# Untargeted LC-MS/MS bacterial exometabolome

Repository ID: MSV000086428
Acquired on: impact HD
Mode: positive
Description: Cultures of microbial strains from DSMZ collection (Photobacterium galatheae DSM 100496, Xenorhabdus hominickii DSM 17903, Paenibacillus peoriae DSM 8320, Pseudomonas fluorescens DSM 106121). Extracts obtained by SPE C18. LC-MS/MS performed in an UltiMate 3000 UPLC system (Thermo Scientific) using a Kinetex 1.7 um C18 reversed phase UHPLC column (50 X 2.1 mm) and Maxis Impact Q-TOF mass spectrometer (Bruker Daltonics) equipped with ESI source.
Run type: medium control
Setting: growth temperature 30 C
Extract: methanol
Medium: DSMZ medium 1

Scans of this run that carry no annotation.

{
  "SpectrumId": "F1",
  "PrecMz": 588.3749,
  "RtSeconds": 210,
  "peaks": [[70.013, 15], [86.049, 23], [120.041, 27], [121.045, 3], [126.016, 3], [129.064, 2], [183.120, 58], [184.123, 7], [199.153, 12], [211.118, 69], [212.121, 9], [217.109, 62], [218.112, 10], [227.152, 9], [229.131, 6], [231.147, 17], [232.151, 2], [245.107, 100], [246.110, 16], [263.119, 28], [264.122, 4], [324.214, 21], [325.217, 4], [330.203, 3], [340.188, 3], [342.225, 3], [358.200, 48], [359.204, 12], [441.301, 15], [442.305, 5], [443.295, 11], [444.297, 3], [471.292, 17], [472.293, 5], [586.359, 4], [588.374, 24]]
}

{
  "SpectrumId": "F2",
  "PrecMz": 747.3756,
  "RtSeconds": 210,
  "peaks": [[70.013, 8], [86.049, 9], [116.030, 6], [120.041, 2], [136.039, 4], [164.041, 1], [183.119, 3], [211.119, 4], [229.133, 3], [231.090, 2], [233.105, 100], [234.108, 15], [259.088, 1], [261.103, 50], [262.106, 8], [263.114, 1], [279.116, 11], [280.119, 2], [326.194, 4], [341.171, 1], [344.185, 3], [346.200, 3], [372.181, 11], [373.185, 3], [374.195, 2], [376.175, 33], [377.179, 7], [441.241, 3], [442.245, 1], [469.239, 15], [470.240, 5], [489.267, 2], [604.313, 6], [605.316, 2], [632.309, 4], [633.312, 2]]
}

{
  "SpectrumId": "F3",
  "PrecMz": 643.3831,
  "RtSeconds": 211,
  "peaks": [[70.013, 15], [86.049, 15], [110.029, 6], [120.040, 22], [127.048, 30], [129.064, 11], [136.038, 7], [155.048, 66], [156.049, 6], [183.120, 100], [184.124, 14], [197.104, 5], [211.119, 82], [212.122, 11], [217.108, 19], [229.131, 23], [245.107, 15], [245.163, 16], [263.119, 16], [268.145, 8], [274.137, 10], [284.122, 26], [285.124, 8], [302.134, 19], [342.226, 91], [343.229, 18], [371.198, 9], [399.196, 17], [441.301, 5], [484.290, 10], [489.298, 8], [509.231, 5], [512.283, 8], [640.279, 12], [641.287, 6], [643.383, 19]]
}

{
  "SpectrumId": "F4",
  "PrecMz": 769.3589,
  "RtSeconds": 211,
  "peaks": [[70.014, 5], [86.049, 9], [120.040, 8], [129.065, 4], [136.038, 5], [147.042, 4], [155.050, 4], [169.103, 7], [171.083, 4], [183.119, 14], [197.102, 6], [211.120, 13], [212.119, 3], [217.109, 7], [229.130, 27], [230.135, 4], [233.106, 4], [244.105, 4], [245.105, 7], [261.098, 4], [263.117, 9], [310.197, 3], [324.210, 3], [326.191, 4], [329.085, 4], [360.183, 8], [427.247, 4], [439.283, 4], [441.245, 4], [540.316, 3], [626.297, 4], [672.306, 7], [765.438, 5], [766.441, 16], [767.446, 5], [769.358, 100]]
}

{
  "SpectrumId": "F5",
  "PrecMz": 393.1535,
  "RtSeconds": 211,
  "peaks": [[70.013, 15], [72.029, 11], [84.032, 13], [86.049, 50], [110.029, 36], [120.041, 58], [127.047, 17], [129.063, 46], [136.039, 20], [194.089, 12], [201.098, 14], [211.120, 14], [229.132, 14], [262.108, 13], [271.111, 26], [275.108, 35], [280.118, 15], [284.113, 22], [287.053, 18], [309.145, 12], [318.152, 68], [318.655, 34], [319.156, 11], [327.159, 15], [331.127, 17], [338.138, 15], [340.663, 11], [341.155, 100], [341.656, 40], [342.155, 22], [367.686, 20], [390.693, 79], [391.196, 56], [393.153, 67]]
}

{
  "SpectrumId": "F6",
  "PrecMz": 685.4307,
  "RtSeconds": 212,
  "peaks": [[70.014, 8], [86.049, 6], [120.041, 5], [183.120, 69], [184.122, 8], [199.154, 5], [211.119, 100], [212.122, 12], [217.109, 39], [218.113, 6], [227.152, 7], [231.147, 33], [232.150, 4], [245.107, 71], [246.110, 11], [296.216, 5], [324.214, 42], [325.218, 9], [342.168, 28], [343.171, 7], [344.241, 3], [358.200, 9], [360.182, 7], [427.263, 9], [441.300, 73], [442.304, 21], [443.305, 4], [455.260, 29], [456.262, 9], [471.293, 4], [540.353, 6], [568.349, 14], [569.351, 6], [588.374, 9], [589.378, 4], [685.432, 40]]
}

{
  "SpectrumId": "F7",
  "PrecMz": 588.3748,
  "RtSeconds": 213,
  "peaks": [[70.013, 16], [86.049, 24], [120.041, 29], [129.064, 6], [136.039, 3], [183.120, 55], [184.123, 5], [185.132, 3], [197.101, 3], [199.154, 11], [211.119, 68], [212.121, 10], [217.109, 52], [218.112, 9], [227.152, 7], [229.131, 6], [231.147, 17], [232.151, 3], [245.107, 100], [246.110, 16], [263.119, 29], [264.120, 3], [324.214, 20], [325.217, 4], [330.205, 3], [340.187, 4], [358.201, 47], [359.203, 12], [441.300, 16], [442.304, 4], [443.296, 11], [444.296, 3], [471.292, 19], [472.295, 6], [586.358, 4], [588.376, 25]]
}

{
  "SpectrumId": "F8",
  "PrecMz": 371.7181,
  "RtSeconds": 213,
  "peaks": [[70.014, 15], [72.030, 9], [86.049, 46], [110.029, 4], [115.045, 4], [118.046, 18], [120.041, 18], [127.048, 48], [128.051, 6], [129.064, 4], [155.048, 100], [156.050, 10], [172.079, 3], [183.120, 55], [184.122, 6], [186.078, 5], [195.122, 14], [199.155, 3], [211.118, 18], [217.109, 27], [218.112, 3], [223.120, 16], [224.120, 4], [231.147, 5], [245.107, 16], [246.109, 3], [252.113, 4], [256.125, 11], [268.147, 7], [274.136, 18], [275.136, 3], [284.122, 65], [285.125, 14], [302.135, 27], [303.137, 6], [370.201, 9]]
}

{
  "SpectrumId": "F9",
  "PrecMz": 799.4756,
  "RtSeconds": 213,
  "peaks": [[70.013, 15], [86.049, 16], [136.037, 10], [183.120, 59], [211.118, 72], [212.077, 45], [217.108, 30], [229.131, 40], [231.148, 17], [245.105, 11], [263.118, 10], [324.214, 34], [325.218, 11], [331.164, 40], [332.164, 11], [359.159, 23], [360.178, 40], [361.179, 11], [362.170, 15], [399.231, 9], [427.240, 22], [428.222, 18], [441.301, 100], [442.303, 26], [455.256, 11], [456.218, 24], [541.314, 16], [569.307, 41], [570.312, 20], [572.304, 12], [654.395, 13], [682.394, 36], [683.396, 19], [685.430, 11], [796.393, 9], [799.476, 41]]
}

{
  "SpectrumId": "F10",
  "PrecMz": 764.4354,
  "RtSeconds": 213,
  "peaks": [[70.014, 1], [86.049, 1], [120.040, 1], [129.063, 1], [136.039, 1], [147.042, 1], [155.048, 1], [183.119, 2], [211.118, 4], [217.107, 1], [229.131, 4], [233.107, 1], [245.107, 1], [263.119, 1], [324.212, 1], [326.193, 1], [360.181, 1], [399.194, 1], [425.231, 1], [439.287, 1], [441.300, 1], [463.278, 1], [506.271, 1], [552.277, 2], [553.282, 1], [619.360, 2], [620.363, 1], [647.350, 1], [648.361, 1], [665.365, 12], [666.367, 4], [667.369, 1], [742.458, 1], [762.381, 1], [762.413, 1], [764.436, 100]]
}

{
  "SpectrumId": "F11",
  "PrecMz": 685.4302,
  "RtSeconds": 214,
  "peaks": [[70.013, 9], [86.049, 11], [120.041, 7], [183.120, 78], [184.123, 8], [199.155, 4], [211.119, 100], [212.121, 13], [217.108, 44], [218.112, 5], [227.153, 6], [229.131, 21], [230.135, 4], [231.147, 29], [245.107, 73], [246.110, 13], [263.121, 6], [324.214, 44], [325.217, 10], [342.169, 32], [343.171, 8], [358.200, 9], [360.180, 17], [361.185, 4], [427.263, 10], [439.283, 4], [441.300, 70], [442.301, 17], [455.258, 28], [456.262, 10], [473.268, 9], [540.353, 5], [568.348, 11], [569.350, 6], [588.376, 9], [685.431, 34]]
}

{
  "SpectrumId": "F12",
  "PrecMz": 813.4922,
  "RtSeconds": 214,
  "peaks": [[86.050, 6], [155.047, 8], [183.120, 44], [184.123, 6], [211.118, 65], [212.121, 9], [217.109, 26], [226.095, 36], [227.100, 6], [229.130, 13], [231.147, 23], [245.107, 15], [274.133, 6], [302.134, 7], [324.213, 42], [325.216, 7], [345.179, 44], [346.181, 9], [373.175, 20], [427.258, 6], [441.242, 12], [441.300, 100], [442.243, 9], [442.303, 22], [455.262, 8], [470.234, 26], [471.234, 8], [555.327, 12], [556.326, 7], [583.323, 33], [584.322, 14], [668.418, 12], [685.432, 14], [696.411, 32], [697.416, 15], [813.493, 56]]
}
